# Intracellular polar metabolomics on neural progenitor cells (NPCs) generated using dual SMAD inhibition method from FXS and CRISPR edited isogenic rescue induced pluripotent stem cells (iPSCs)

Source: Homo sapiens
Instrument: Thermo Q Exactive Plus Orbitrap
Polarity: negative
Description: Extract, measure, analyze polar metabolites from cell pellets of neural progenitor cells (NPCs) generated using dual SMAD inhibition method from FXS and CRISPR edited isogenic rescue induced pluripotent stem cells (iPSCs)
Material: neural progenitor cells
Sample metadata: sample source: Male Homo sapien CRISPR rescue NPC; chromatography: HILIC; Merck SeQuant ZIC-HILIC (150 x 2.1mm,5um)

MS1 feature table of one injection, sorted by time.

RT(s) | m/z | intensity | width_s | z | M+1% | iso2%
930 | 157.030 | 6.6e4 | 43 | - | - | -
930 | 153.066 | 6.4e4 | 6 | - | - | -
930 | 170.046 | 6.3e4 | 16 | - | - | -
937 | 150.041 | 6.7e4 | 16 | - | - | -
938 | 185.111 | 7.4e4 | 129 | - | - | -
940 | 133.051 | 4.7e5 | 10 | - | - | -
940 | 142.040 | 9.7e4 | 26 | - | - | -
940 | 97.003 | 8.3e4 | 26 | - | - | -
940 | 154.061 | 7.6e4 | 9 | - | - | -
940 | 138.940 | 6.7e4 | 32 | - | - | -
940 | 180.077 | 6.5e4 | 7 | - | - | -
940 | 153.055 | 6.2e4 | 29 | - | - | -
940 | 149.054 | 6.2e4 | 6 | - | - | -
943 | 133.050 | 4.5e5 | 12 | - | - | -
943 | 172.051 | 8.6e4 | 23 | - | - | -
943 | 123.030 | 6.7e4 | 14 | - | - | -
949 | 130.035 | 6.5e4 | 42 | - | - | -
949 | 104.024 | 6.2e4 | 10 | - | - | -
953 | 165.018 | 6.7e4 | 22 | - | - | -
954 | 133.050 | 4.6e5 | 23 | - | - | -
954 | 94.003 | 3.1e5 | 12 | - | - | -
954 | 135.030 | 2.5e5 | 112 | - | - | -
954 | 98.035 | 1.4e5 | 36 | - | - | -
954 | 76.003 | 1.3e5 | 13 | - | - | -
954 | 204.088 | 1.1e5 | 16 | - | - | -
954 | 165.077 | 1.0e5 | 17 | - | - | -
954 | 97.003 | 9.7e4 | 6 | - | - | -
954 | 126.018 | 8.9e4 | 41 | - | - | -
954 | 79.029 | 8.4e4 | 13 | - | - | -
954 | 137.071 | 7.4e4 | 16 | - | - | -
954 | 217.073 | 7.2e4 | 20 | - | - | -
954 | 219.088 | 7.1e4 | 9 | - | - | -
954 | 117.045 | 6.4e4 | 25 | - | - | -
956 | 150.041 | 6.5e4 | 26 | - | - | -
957 | 133.051 | 4.9e5 | 17 | - | - | -
957 | 110.975 | 9.2e4 | 38 | - | - | -
957 | 114.935 | 8.9e4 | 65 | - | - | -
957 | 212.057 | 7.1e4 | 7 | - | - | -
958 | 588.855 | 9.0e4 | 105 | - | - | -
962 | 154.050 | 6.3e4 | 20 | - | - | -
